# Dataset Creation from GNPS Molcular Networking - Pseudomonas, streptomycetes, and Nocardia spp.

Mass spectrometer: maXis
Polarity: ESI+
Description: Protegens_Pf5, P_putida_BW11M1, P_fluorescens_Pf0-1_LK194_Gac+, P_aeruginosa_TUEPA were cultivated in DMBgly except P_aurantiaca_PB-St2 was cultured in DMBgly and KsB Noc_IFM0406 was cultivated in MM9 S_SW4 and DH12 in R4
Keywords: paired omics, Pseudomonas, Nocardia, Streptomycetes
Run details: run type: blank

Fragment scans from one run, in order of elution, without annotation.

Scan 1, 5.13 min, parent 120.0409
(92.049 10000)
(65.038 7310)
(78.985 5874)
(96.995 2102)
(120.044 1687)
(66.041 707)
(72.081 589)
(93.052 388)
(80.992 363)
(79.986 337)
(91.055 202)
(97.995 154)
(105.045 153)
(80.981 136)
(61.007 127)
(62.970 123)
(88.991 123)
(77.038 117)

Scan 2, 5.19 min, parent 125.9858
(84.960 10000)
(124.076 4045)
(96.081 3965)
(80.050 756)
(96.045 606)
(97.083 591)
(81.057 580)
(124.039 491)
(102.970 467)
(69.070 462)
(94.065 359)
(81.034 320)
(68.982 257)
(79.054 207)
(78.033 202)
(56.965 199)
(110.974 189)
(80.993 178)

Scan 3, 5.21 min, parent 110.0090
(68.982 10000)
(86.993 5443)
(99.949 5115)
(82.065 4708)
(69.982 4320)
(72.937 3894)
(90.948 3506)
(65.038 3352)
(105.004 2828)
(66.019 2674)
(56.965 2617)
(67.042 2324)
(94.029 2016)
(100.025 1937)
(67.934 1706)
(87.994 1706)
(100.951 1647)
(80.049 1608)

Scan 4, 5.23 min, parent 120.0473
(92.050 10000)
(65.038 9751)
(78.985 5596)
(96.995 2283)
(120.044 1674)
(93.053 908)
(72.081 752)
(66.042 715)
(79.984 285)
(62.982 221)
(60.986 217)
(56.965 193)
(99.001 180)
(110.060 180)
(66.033 168)
(60.973 138)
(88.992 133)
(69.070 124)

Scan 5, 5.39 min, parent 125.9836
(84.960 10000)
(96.081 5811)
(124.076 4778)
(68.050 954)
(79.054 898)
(80.050 854)
(96.044 827)
(56.965 610)
(94.065 607)
(78.034 542)
(105.044 511)
(81.058 499)
(82.066 468)
(67.055 443)
(97.084 390)
(82.981 362)
(114.973 359)
(124.040 356)

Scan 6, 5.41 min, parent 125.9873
(84.960 10000)
(96.081 4724)
(124.076 4556)
(81.070 1005)
(94.066 872)
(80.050 795)
(79.055 715)
(78.035 641)
(69.070 499)
(96.044 381)
(64.977 375)
(56.965 372)
(82.065 346)
(124.038 340)
(67.055 331)
(98.976 325)
(105.045 322)
(55.933 298)

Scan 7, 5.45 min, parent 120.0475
(65.039 10000)
(92.050 9370)
(78.985 3862)
(96.995 2174)
(120.044 1150)
(93.053 755)
(66.041 510)
(72.082 355)
(110.061 319)
(66.034 234)
(80.982 179)
(97.996 139)
(90.034 131)
(60.045 121)
(82.015 121)
(56.965 119)
(79.019 113)
(95.954 100)

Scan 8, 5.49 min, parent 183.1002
(97.969 10000)
(113.963 6123)
(84.960 5654)
(158.970 4392)
(176.981 3950)
(118.943 2737)
(140.959 2688)
(124.075 1877)
(56.943 1766)
(55.934 1571)
(116.972 969)
(125.020 945)
(56.967 871)
(101.952 834)
(122.949 760)
(96.938 736)
(89.017 687)
(135.947 687)

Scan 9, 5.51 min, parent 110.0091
(99.948 10000)
(68.982 6171)
(82.065 3977)
(86.994 3551)
(90.948 2783)
(67.042 2488)
(67.934 1916)
(72.938 1866)
(91.054 1784)
(65.039 1752)
(60.986 1669)
(57.935 1555)
(96.987 1539)
(82.980 1310)
(68.943 1244)
(69.934 1179)
(100.023 1162)
(102.957 1047)

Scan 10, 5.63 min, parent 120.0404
(92.050 10000)
(65.038 9180)
(78.985 3945)
(96.995 2241)
(93.053 536)
(66.042 377)
(72.081 377)
(79.984 333)
(110.060 222)
(60.986 212)
(79.054 197)
(80.981 148)
(66.034 140)
(80.993 119)
(93.046 108)
(105.070 106)
(102.015 102)
(77.039 101)

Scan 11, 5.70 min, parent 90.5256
(65.039 10000)
(72.937 4729)
(82.013 4021)
(81.937 2332)
(55.981 2162)
(67.022 1926)
(62.025 1689)
(71.029 1689)
(87.004 1655)
(80.034 1554)
(66.043 1418)
(62.983 1351)
(82.980 1250)
(83.015 1182)
(78.997 1115)
(57.935 946)
(86.941 878)

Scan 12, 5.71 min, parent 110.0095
(99.948 10000)
(86.993 6516)
(68.982 3085)
(105.003 3085)
(72.938 3032)
(88.991 2813)
(56.965 2397)
(81.938 2286)
(96.988 2251)
(66.019 1996)
(94.030 1815)
(69.983 1361)
(90.948 1361)
(70.065 1270)
(97.952 1253)
(92.048 1234)
(80.992 1180)
(65.040 1162)

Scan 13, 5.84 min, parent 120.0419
(92.050 10000)
(65.039 9707)
(78.985 4092)
(96.995 2283)
(120.044 1136)
(93.053 936)
(66.042 823)
(72.081 689)
(79.985 298)
(77.038 257)
(110.061 224)
(56.965 168)
(97.995 163)
(96.081 113)
(62.982 108)
(88.023 105)
(91.053 105)
(105.071 104)

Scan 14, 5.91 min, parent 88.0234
(70.066 10000)
(86.060 4072)
(81.939 2801)
(72.937 2437)
(88.024 2036)
(68.952 1673)
(60.988 1454)
(68.049 1382)
(79.941 1382)
(82.980 1309)
(56.965 1200)
(72.045 1200)
(72.999 1200)
(59.929 1164)
(84.994 1091)
(57.934 945)

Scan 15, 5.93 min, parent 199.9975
(114.972 10000)
(158.969 6030)
(176.980 5005)
(106.992 4641)
(72.937 2896)
(124.968 2512)
(90.948 2426)
(135.946 1918)
(140.959 1918)
(128.950 1803)
(125.003 1707)
(97.102 1687)
(84.959 1534)
(116.977 1486)
(96.082 1418)
(156.963 1246)
(71.085 1237)
(174.974 1179)

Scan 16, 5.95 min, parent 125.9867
(84.960 10000)
(124.076 3777)
(96.081 3611)
(80.050 1030)
(124.041 800)
(69.070 687)
(102.970 668)
(79.055 503)
(82.064 497)
(81.070 396)
(99.003 382)
(97.084 371)
(78.034 341)
(56.966 338)
(94.065 338)
(68.050 299)
(96.044 283)
(81.058 275)

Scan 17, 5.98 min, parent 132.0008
(80.993 10000)
(99.004 4543)
(60.986 4478)
(118.984 3879)
(108.988 3066)
(104.009 2891)
(84.960 2793)
(122.019 2467)
(78.996 2294)
(88.014 2250)
(126.998 1576)
(90.978 1478)
(62.982 1348)
(88.953 1348)
(90.989 1315)
(97.008 1261)
(88.981 1108)
(69.034 913)

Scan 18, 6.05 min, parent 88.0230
(70.065 10000)
(72.938 3912)
(82.980 2198)
(56.964 1883)
(86.059 1618)
(60.959 1280)
(81.938 1208)
(68.052 1039)
(78.984 1039)
(84.960 942)
(69.061 893)
(68.992 870)
(72.043 773)
(80.941 748)
(69.946 628)

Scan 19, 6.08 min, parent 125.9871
(84.960 10000)
(124.076 3977)
(96.081 3396)
(79.054 738)
(80.050 703)
(81.058 645)
(81.069 597)
(124.040 559)
(69.071 531)
(94.065 526)
(102.971 390)
(97.084 383)
(78.034 287)
(56.964 267)
(96.044 259)
(110.976 242)
(67.055 222)
(82.064 222)

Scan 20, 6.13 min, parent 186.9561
(84.960 10000)
(118.943 8252)
(97.969 4180)
(55.934 3799)
(142.124 2949)
(72.938 2734)
(74.954 1946)
(109.101 1763)
(116.975 1534)
(136.953 1534)
(95.086 1489)
(73.945 1398)
(144.137 1383)
(124.113 1353)
(128.939 1261)
(100.932 1246)
(118.069 1170)
(98.977 1140)

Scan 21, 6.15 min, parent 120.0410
(92.050 10000)
(65.039 8066)
(78.985 4814)
(120.044 1920)
(96.995 1455)
(93.053 1142)
(66.041 797)
(72.081 559)
(80.993 371)
(80.981 302)
(110.060 228)
(60.974 227)
(80.050 204)
(79.984 192)
(97.994 175)
(56.964 149)
(84.959 140)
(79.021 128)

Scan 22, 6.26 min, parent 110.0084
(68.982 10000)
(99.948 8877)
(56.966 3604)
(92.049 3318)
(80.050 3032)
(65.039 2603)
(86.993 2554)
(99.970 2434)
(82.065 2411)
(90.948 2411)
(67.041 2386)
(66.019 2314)
(87.004 1981)
(105.005 1934)
(70.065 1886)
(55.980 1790)
(69.982 1766)
(87.993 1719)

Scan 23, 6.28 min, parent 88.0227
(70.065 10000)
(72.937 6119)
(81.938 6027)
(69.034 4203)
(65.039 3504)
(71.068 3084)
(85.013 2101)
(72.045 1869)
(56.965 1822)
(83.008 1728)
(80.992 1401)
(57.934 1215)

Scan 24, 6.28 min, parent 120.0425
(92.050 10000)
(65.039 9062)
(78.985 4990)
(96.995 1973)
(120.045 1906)
(66.042 677)
(93.054 563)
(60.974 361)
(79.985 286)
(80.981 279)
(97.995 230)
(62.982 218)
(105.046 196)
(66.034 188)
(90.989 159)
(73.083 140)
(102.013 133)
(77.039 132)

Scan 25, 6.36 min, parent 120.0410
(65.039 10000)
(92.050 9902)
(78.985 5918)
(96.995 2151)
(120.045 1425)
(93.053 1101)
(66.042 544)
(72.081 450)
(110.059 276)
(80.992 272)
(62.982 269)
(56.965 205)
(79.985 190)
(60.974 171)
(80.981 170)
(80.050 139)
(91.054 137)
(94.040 125)

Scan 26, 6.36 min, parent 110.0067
(68.982 10000)
(99.948 9905)
(86.993 7434)
(72.937 6270)
(92.050 5432)
(67.935 2658)
(70.979 2587)
(82.067 2587)
(56.965 1981)
(87.005 1958)
(97.990 1958)
(90.947 1888)
(66.019 1865)
(82.013 1841)
(65.039 1655)
(67.041 1655)
(107.002 1492)
(55.934 1468)

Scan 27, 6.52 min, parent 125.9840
(84.960 10000)
(96.081 4441)
(124.076 3047)
(80.050 1219)
(82.065 1002)
(79.054 793)
(102.970 605)
(124.040 595)
(56.965 567)
(82.980 491)
(96.043 472)
(68.050 428)
(69.070 413)
(94.066 337)
(91.055 318)
(82.015 274)
(81.059 261)
(83.060 255)

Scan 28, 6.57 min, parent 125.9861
(84.959 10000)
(96.081 4993)
(124.076 3284)
(96.044 696)
(80.050 630)
(79.055 598)
(124.039 562)
(56.964 549)
(81.057 489)
(82.065 405)
(68.049 397)
(69.069 351)
(94.065 326)
(86.993 315)
(68.983 283)
(72.938 283)
(97.078 272)
(97.083 264)

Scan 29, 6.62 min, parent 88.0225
(70.065 10000)
(55.934 6005)
(56.965 5652)
(72.938 4134)
(81.937 3428)
(72.044 3144)
(62.982 2933)
(83.983 1837)
(68.015 1520)
(60.986 1378)
(86.060 1378)
(72.081 1307)
(67.937 1236)
(78.986 883)

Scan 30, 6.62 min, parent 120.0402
(92.049 10000)
(65.039 6919)
(78.985 3269)
(96.996 2095)
(72.081 785)
(93.053 647)
(66.041 371)
(66.034 218)
(110.060 187)
(79.986 172)
(62.982 165)
(60.986 163)
(80.982 145)
(105.045 136)
(60.974 122)
(88.022 115)
(79.018 113)
(94.041 110)

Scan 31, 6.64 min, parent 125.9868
(84.960 10000)
(96.081 4312)
(124.076 3879)
(56.965 1270)
(80.050 939)
(124.040 910)
(79.054 606)
(86.993 565)
(97.084 550)
(69.071 480)
(81.058 471)
(105.045 471)
(83.036 457)
(102.970 395)
(96.044 372)
(84.081 360)
(94.066 345)
(68.049 296)

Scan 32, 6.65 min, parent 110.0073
(86.993 10000)
(68.982 9271)
(97.990 6493)
(105.003 6261)
(99.948 5448)
(56.966 4001)
(96.989 3913)
(60.985 3739)
(67.042 3535)
(72.937 2869)
(82.065 2869)
(68.935 2665)
(78.998 2580)
(65.039 2434)
(80.050 2377)
(90.947 2289)
(55.934 1970)
(62.981 1681)

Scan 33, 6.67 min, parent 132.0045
(80.993 10000)
(99.003 5771)
(60.986 5752)
(108.987 5703)
(88.014 5078)
(62.982 4937)
(122.019 4343)
(90.988 4231)
(118.984 3750)
(104.008 3333)
(56.964 3188)
(78.997 3044)
(86.096 2739)
(88.981 2693)
(116.932 2435)
(105.045 2131)
(90.977 1956)
(88.993 1859)

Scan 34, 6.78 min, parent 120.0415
(92.049 10000)
(65.038 7471)
(78.985 3359)
(120.045 1329)
(96.995 1312)
(72.080 687)
(93.053 600)
(66.042 537)
(60.974 305)
(99.002 239)
(66.034 210)
(99.949 197)
(77.038 160)
(110.061 141)
(88.025 134)
(55.054 126)
(79.985 116)
(60.988 112)

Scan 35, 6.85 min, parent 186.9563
(84.960 10000)
(118.942 4993)
(55.934 4431)
(119.950 3035)
(90.948 2534)
(109.102 2322)
(135.945 2003)
(142.121 1973)
(70.066 1927)
(141.960 1760)
(71.073 1654)
(97.969 1548)
(102.093 1320)
(72.936 1305)
(145.929 1168)
(145.941 1138)
(114.972 1108)
(163.938 1108)

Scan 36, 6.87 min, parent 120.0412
(92.050 10000)
(65.039 8398)
(78.985 4141)
(96.995 2097)
(120.045 1611)
(66.042 632)
(93.053 625)
(72.081 458)
(66.034 305)
(80.992 251)
(97.994 247)
(79.985 188)
(95.049 188)
(99.947 164)
(105.044 144)
(105.071 144)
(98.992 138)
(103.055 126)

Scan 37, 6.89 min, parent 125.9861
(84.960 10000)
(96.081 2627)
(124.076 2401)
(79.055 666)
(80.049 593)
(78.034 581)
(62.982 415)
(94.065 415)
(97.084 415)
(81.058 398)
(82.065 378)
(124.039 375)
(102.970 356)
(81.069 344)
(91.054 341)
(116.933 276)
(83.060 265)
(67.054 240)

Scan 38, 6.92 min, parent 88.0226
(70.065 10000)
(72.937 4818)
(56.967 2259)
(71.068 2204)
(82.978 2204)
(86.062 2204)
(55.981 1460)
(55.933 1350)
(72.972 1350)
(80.976 1129)
(67.998 1019)
(81.939 743)

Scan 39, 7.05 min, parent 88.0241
(70.065 10000)
(72.937 4116)
(56.965 2808)
(72.044 2517)
(60.987 2422)
(81.937 2228)
(82.981 1840)
(86.060 1598)
(62.982 1428)
(81.029 1211)
(55.933 969)
(65.039 920)
(68.050 847)
(73.939 823)
(70.940 751)
(78.997 726)
(79.942 726)

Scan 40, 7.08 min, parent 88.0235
(72.937 10000)
(70.065 6593)
(56.965 3709)
(82.982 2774)
(65.965 2308)
(81.939 1512)
(61.007 1264)
(86.061 1044)
(78.985 989)
(55.980 934)
(57.942 934)
(55.934 769)

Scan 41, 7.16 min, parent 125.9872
(84.960 10000)
(96.081 4519)
(124.076 3345)
(124.039 1195)
(69.070 830)
(80.049 772)
(81.056 715)
(102.970 602)
(96.045 599)
(86.955 526)
(68.982 511)
(56.965 508)
(81.033 496)
(82.064 417)
(68.050 401)
(79.055 389)
(106.066 344)
(97.085 313)

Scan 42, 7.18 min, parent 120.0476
(65.038 10000)
(92.050 9854)
(78.985 4915)
(96.995 1896)
(72.081 1024)
(120.044 1014)
(93.053 771)
(66.041 360)
(79.985 265)
(91.055 252)
(60.974 232)
(66.034 224)
(110.061 216)
(113.987 170)
(88.022 154)
(60.987 148)
(61.008 119)
(98.975 117)

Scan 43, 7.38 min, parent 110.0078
(68.982 10000)
(65.039 5602)
(99.948 5553)
(86.992 5301)
(72.936 5000)
(90.949 4445)
(56.965 3796)
(67.935 3378)
(96.989 2916)
(67.042 2686)
(92.050 2593)
(71.940 2361)
(102.021 2037)
(69.983 2013)
(55.982 1945)
(82.065 1875)
(80.992 1759)
(55.935 1712)

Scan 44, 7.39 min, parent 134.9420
(120.044 10000)
(92.050 8794)
(65.038 1906)
(56.965 162)
(91.054 114)
(110.060 105)

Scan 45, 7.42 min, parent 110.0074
(68.982 10000)
(86.992 7844)
(99.948 6352)
(96.988 6161)
(56.964 3152)
(72.937 3034)
(81.936 2417)
(105.002 2181)
(90.948 2015)
(78.999 1802)
(92.050 1754)
(107.003 1706)
(82.065 1659)
(71.930 1611)
(69.984 1517)
(80.049 1256)
(91.052 1162)
(70.979 1137)

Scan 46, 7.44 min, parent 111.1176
(68.982 10000)
(86.993 9136)
(99.948 7803)
(108.959 5063)
(105.003 4641)
(72.938 4346)
(81.938 4346)
(90.949 3655)
(69.071 3530)
(96.989 3308)
(56.966 3210)
(82.065 3186)
(87.993 2766)
(88.991 2494)
(107.001 2098)
(69.983 2000)
(82.015 1926)
(87.003 1926)

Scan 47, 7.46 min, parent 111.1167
(68.982 10000)
(99.948 8756)
(72.938 6377)
(88.990 5998)
(86.992 4422)
(108.959 4068)
(96.988 3247)
(90.948 3154)
(67.042 3082)
(97.990 2964)
(96.010 2728)
(82.065 2588)
(70.980 2117)
(92.049 2117)
(57.935 2093)
(69.069 2047)
(82.014 1835)
(73.047 1811)

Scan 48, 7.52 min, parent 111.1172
(99.948 10000)
(68.982 7888)
(86.993 7840)
(72.937 7184)
(92.049 3616)
(56.965 3357)
(69.070 2559)
(97.953 2348)
(80.994 2253)
(108.959 2136)
(82.981 2043)
(96.988 1996)
(100.992 1808)
(69.987 1714)
(96.045 1714)
(107.948 1691)
(105.003 1643)
(80.048 1597)

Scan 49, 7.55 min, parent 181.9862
(97.969 10000)
(176.980 2959)
(84.959 2883)
(158.971 2325)
(140.960 1669)
(113.963 1661)
(121.064 1632)
(131.974 1543)
(97.992 969)
(141.959 917)
(128.940 864)
(67.053 671)
(124.076 641)
(96.044 626)
(101.949 619)
(117.990 559)
(139.088 551)
(93.070 529)

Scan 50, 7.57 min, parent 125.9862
(84.960 10000)
(96.081 4019)
(124.076 3384)
(79.054 666)
(82.065 497)
(82.029 478)
(124.038 462)
(102.971 451)
(80.049 411)
(91.054 403)
(81.057 363)
(67.054 346)
(69.069 322)
(56.964 312)
(97.993 312)
(68.983 306)
(85.964 306)
(78.034 293)

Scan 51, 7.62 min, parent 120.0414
(92.049 10000)
(65.039 9131)
(78.985 3359)
(96.996 1421)
(120.045 1117)
(72.081 668)
(93.052 564)
(66.042 464)
(110.060 422)
(60.974 320)
(79.018 231)
(80.993 206)
(62.982 187)
(80.981 187)
(66.034 177)
(97.996 174)
(67.053 142)
(90.947 140)

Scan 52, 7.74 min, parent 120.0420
(92.050 10000)
(65.038 9331)
(78.984 4058)
(96.996 1492)
(120.045 1209)
(93.053 615)
(66.042 459)
(72.081 363)
(79.985 281)
(110.060 262)
(91.054 207)
(94.066 184)
(80.993 180)
(60.974 177)
(66.033 158)
(88.023 143)
(99.002 142)
(80.983 129)

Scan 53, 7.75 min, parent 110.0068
(68.982 10000)
(99.948 8306)
(86.993 4133)
(82.065 3932)
(82.980 3769)
(65.039 3085)
(56.965 2985)
(87.004 2500)
(55.980 2459)
(100.024 2279)
(92.049 2218)
(87.995 1976)
(82.016 1935)
(88.989 1815)
(69.983 1653)
(90.947 1512)
(91.054 1431)
(67.935 1290)

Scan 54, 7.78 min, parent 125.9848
(84.960 10000)
(96.081 4385)
(124.076 2231)
(124.040 1346)
(80.049 759)
(56.965 726)
(81.057 632)
(69.070 612)
(68.049 574)
(82.028 551)
(78.034 545)
(81.069 507)
(110.975 501)
(97.084 419)
(79.055 398)
(86.061 313)
(86.992 255)
(96.045 255)

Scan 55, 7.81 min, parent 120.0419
(65.039 10000)
(92.049 9912)
(78.985 3633)
(96.995 2091)
(120.044 1022)
(93.053 812)
(72.081 614)
(66.042 605)
(66.034 266)
(80.992 251)
(110.060 221)
(56.965 210)
(67.935 149)
(80.981 137)
(100.024 135)
(115.008 135)
(62.929 129)
(99.948 129)

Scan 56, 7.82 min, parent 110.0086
(86.992 10000)
(68.982 8115)
(99.948 7521)
(105.004 3263)
(96.988 2691)
(67.042 2500)
(82.065 2393)
(56.965 2055)
(90.947 2034)
(80.050 1971)
(72.937 1907)
(81.937 1717)
(65.038 1653)
(100.944 1631)
(92.050 1610)
(82.982 1568)
(98.986 1526)
(83.975 1462)

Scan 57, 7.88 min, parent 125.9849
(84.960 10000)
(96.081 4380)
(124.076 3435)
(81.057 950)
(80.049 930)
(124.039 903)
(79.054 805)
(56.965 673)
(78.034 505)
(67.054 499)
(82.982 407)
(102.971 390)
(97.083 375)
(94.065 346)
(100.998 338)
(69.071 289)
(82.014 289)
(109.064 263)

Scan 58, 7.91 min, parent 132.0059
(80.993 10000)
(99.003 6060)
(62.982 4163)
(60.987 4080)
(106.993 3337)
(78.997 3208)
(56.965 3030)
(90.988 2983)
(108.989 1981)
(104.009 1898)
(122.018 1863)
(88.014 1650)
(118.985 1569)
(86.097 1486)
(88.992 1392)
(126.998 1285)
(84.961 1215)
(88.953 1203)

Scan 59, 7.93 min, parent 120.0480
(92.050 10000)
(65.038 9019)
(78.985 3909)
(96.996 1578)
(120.045 1389)
(93.053 1003)
(72.081 975)
(66.042 400)
(110.060 397)
(79.984 373)
(97.994 190)
(82.012 186)
(80.993 181)
(95.049 178)
(60.987 156)
(105.070 145)
(102.014 133)
(80.050 129)

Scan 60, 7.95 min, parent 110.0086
(68.982 10000)
(99.948 9168)
(86.992 8617)
(72.937 6567)
(56.965 6040)
(67.934 5764)
(96.988 4736)
(90.948 4625)
(87.005 4405)
(105.003 3131)
(81.938 2771)
(82.014 2631)
(55.981 2522)
(67.043 2522)
(80.050 2383)
(92.049 2160)
(96.009 2132)
(66.019 2050)

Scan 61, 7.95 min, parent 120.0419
(92.049 10000)
(65.038 9917)
(78.985 3894)
(120.045 1647)
(96.995 1248)
(72.081 892)
(66.042 687)
(93.053 667)
(79.983 221)
(94.040 172)
(60.974 170)
(110.061 163)
(66.033 156)
(77.039 147)
(84.960 127)
(79.055 121)
(91.054 115)
(80.992 113)

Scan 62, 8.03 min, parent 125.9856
(84.960 10000)
(96.081 3145)
(124.076 1691)
(79.054 935)
(80.050 690)
(56.964 659)
(105.045 510)
(78.034 432)
(81.058 418)
(124.040 342)
(68.049 328)
(69.070 295)
(84.015 283)
(124.016 283)
(96.044 276)
(110.974 257)
(77.038 229)
(109.030 229)

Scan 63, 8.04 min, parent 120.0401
(92.050 10000)
(65.039 7266)
(78.985 2939)
(96.996 1066)
(72.081 637)
(93.052 354)
(66.043 298)
(79.985 279)
(80.981 225)
(91.056 153)
(110.061 150)
(79.055 141)
(105.045 134)
(115.006 127)
(80.990 113)
(102.012 109)

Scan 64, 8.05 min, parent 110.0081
(68.982 10000)
(99.948 6686)
(86.992 5785)
(56.964 3006)
(67.041 2695)
(96.989 2625)
(67.935 2505)
(87.004 2401)
(82.983 1900)
(87.998 1900)
(72.936 1606)
(82.065 1503)
(71.940 1485)
(69.983 1433)
(82.014 1364)
(92.051 1312)
(90.947 1140)
(57.935 1106)

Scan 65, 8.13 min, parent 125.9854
(84.960 10000)
(124.076 4319)
(96.081 3643)
(80.050 888)
(69.069 740)
(81.057 682)
(124.039 657)
(78.034 577)
(96.044 530)
(56.965 509)
(81.069 503)
(102.970 453)
(110.977 438)
(94.066 382)
(97.085 364)
(62.983 361)
(106.003 361)
(68.982 349)

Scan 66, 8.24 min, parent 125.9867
(84.960 10000)
(124.076 2585)
(96.081 2457)
(124.039 999)
(80.050 777)
(78.034 536)
(79.054 446)
(56.965 434)
(94.065 408)
(82.980 266)
(96.045 254)
(122.018 252)
(102.971 245)
(124.016 229)
(77.039 224)
(82.014 215)
(78.997 201)
(81.070 187)

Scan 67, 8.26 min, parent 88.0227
(70.065 10000)
(72.937 8083)
(56.964 5365)
(81.938 3834)
(82.981 3520)
(86.060 3137)
(60.987 2334)
(65.037 1673)
(55.934 1498)
(69.034 1429)
(72.045 1359)
(55.981 1254)
(60.957 1150)
(70.942 1150)
(69.938 1046)
(70.980 1046)
(55.969 976)

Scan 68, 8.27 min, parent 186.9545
(84.960 10000)
(118.943 8789)
(97.969 5049)
(128.938 4329)
(90.948 3884)
(113.963 3525)
(56.965 3000)
(55.934 2869)
(70.065 2673)
(114.971 2573)
(67.054 2394)
(116.971 2394)
(97.991 2328)
(72.936 2065)
(83.087 2017)
(142.124 1869)
(136.953 1853)
(71.930 1770)

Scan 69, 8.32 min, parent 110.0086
(68.983 10000)
(99.948 7390)
(86.994 6919)
(87.004 6645)
(96.988 6034)
(56.965 4491)
(72.937 4491)
(90.948 3719)
(82.065 3537)
(81.938 3130)
(105.005 3084)
(65.038 2607)
(98.985 2607)
(55.980 2404)
(82.982 2335)
(87.993 2268)
(92.049 2200)
(98.009 1768)

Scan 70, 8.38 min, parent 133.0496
(80.993 10000)
(99.003 7964)
(62.982 3628)
(122.020 3115)
(88.014 3101)
(60.986 2864)
(90.988 2864)
(108.988 2825)
(104.009 2471)
(126.999 2220)
(90.977 2207)
(118.982 2076)
(78.997 1459)
(79.055 1261)
(56.965 1038)
(69.070 1038)
(97.009 1038)
(86.097 933)

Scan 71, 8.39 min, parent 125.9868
(84.960 10000)
(96.081 3770)
(124.076 3240)
(80.049 1338)
(78.034 725)
(124.039 703)
(79.054 537)
(96.046 432)
(56.965 429)
(81.070 412)
(94.066 396)
(105.045 346)
(97.085 274)
(95.049 266)
(102.971 251)
(82.979 228)
(68.049 221)
(81.057 203)

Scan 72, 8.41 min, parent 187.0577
(84.959 10000)
(118.943 5356)
(55.934 2314)
(136.953 2142)
(97.969 2130)
(114.971 1958)
(119.951 1892)
(128.939 1892)
(71.073 1865)
(142.122 1680)
(70.066 1587)
(153.955 1508)
(100.932 1482)
(100.944 1442)
(90.948 1389)
(89.939 1270)
(170.062 1177)
(135.945 1164)

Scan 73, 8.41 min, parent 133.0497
(80.993 10000)
(99.004 9287)
(88.014 5562)
(62.982 4814)
(126.998 3982)
(118.984 3474)
(108.988 2915)
(122.019 2627)
(116.932 2491)
(118.995 2255)
(60.987 2220)
(90.977 2068)
(104.009 2068)
(91.056 1729)
(72.937 1694)
(78.997 1694)
(90.988 1661)
(56.965 1576)

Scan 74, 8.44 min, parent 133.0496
(80.993 10000)
(108.987 6719)
(99.003 5576)
(104.008 5063)
(88.014 3704)
(62.982 3640)
(90.989 3235)
(127.000 3015)
(60.986 2812)
(122.020 2812)
(88.992 2468)
(91.054 2141)
(118.983 1829)
(56.963 1703)
(58.959 1219)
(78.996 1188)
(105.045 1125)
(118.995 1063)
